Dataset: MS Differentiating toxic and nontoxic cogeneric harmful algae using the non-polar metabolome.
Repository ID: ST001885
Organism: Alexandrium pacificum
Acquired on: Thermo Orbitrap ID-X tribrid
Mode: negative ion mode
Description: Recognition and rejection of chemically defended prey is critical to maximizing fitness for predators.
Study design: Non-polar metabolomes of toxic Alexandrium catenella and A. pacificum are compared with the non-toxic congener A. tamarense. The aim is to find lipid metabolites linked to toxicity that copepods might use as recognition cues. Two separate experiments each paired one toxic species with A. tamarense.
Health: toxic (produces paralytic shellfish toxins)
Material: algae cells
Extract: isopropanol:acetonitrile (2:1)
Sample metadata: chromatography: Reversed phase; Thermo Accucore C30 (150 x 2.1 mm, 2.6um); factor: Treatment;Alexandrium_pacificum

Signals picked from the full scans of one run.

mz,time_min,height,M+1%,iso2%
749.594,4.00,3.3e5,-,-
809.688,4.00,3.2e5,48,-
820.676,4.00,3.1e5,-,-
919.882,4.00,3.0e5,75,-
803.545,4.00,2.6e5,-,-
905.709,4.00,2.6e5,-,-
779.604,4.00,2.6e5,-,-
607.494,4.00,2.5e5,-,-
905.866,4.00,2.4e5,-,-
705.567,4.00,2.4e5,-,-
807.792,4.00,2.3e5,-,-
461.406,4.00,2.2e5,-,-
965.767,4.00,2.2e5,-,-
501.396,4.00,1.9e5,-,-
890.717,4.00,1.9e5,-,-
158.975,4.01,1.1e6,-,-
1054.917,4.01,1.0e6,73,-
661.577,4.01,9.5e5,47,-
577.520,4.01,8.7e5,-,-
721.599,4.01,7.3e5,-,-
535.511,4.01,7.1e5,48,-
779.641,4.01,6.8e5,44,-
707.583,4.01,6.8e5,-,-
909.580,4.01,6.3e5,52,-
647.562,4.01,5.7e5,45,-
841.547,4.01,5.4e5,64,-
775.646,4.01,4.9e5,66,-
763.609,4.01,4.5e5,-,-
605.515,4.01,3.9e5,-,-
737.667,4.01,3.5e5,-,-
580.502,4.01,3.3e5,-,-
851.698,4.01,3.0e5,80,-
537.526,4.01,2.9e5,-,-
781.656,4.01,2.9e5,-,-
681.567,4.01,2.7e5,-,-
821.724,4.01,2.5e5,-,-
724.618,4.01,2.5e5,-,-
959.913,4.01,2.3e5,-,-
293.176,4.01,2.2e5,-,-
833.652,4.01,2.1e5,-,-
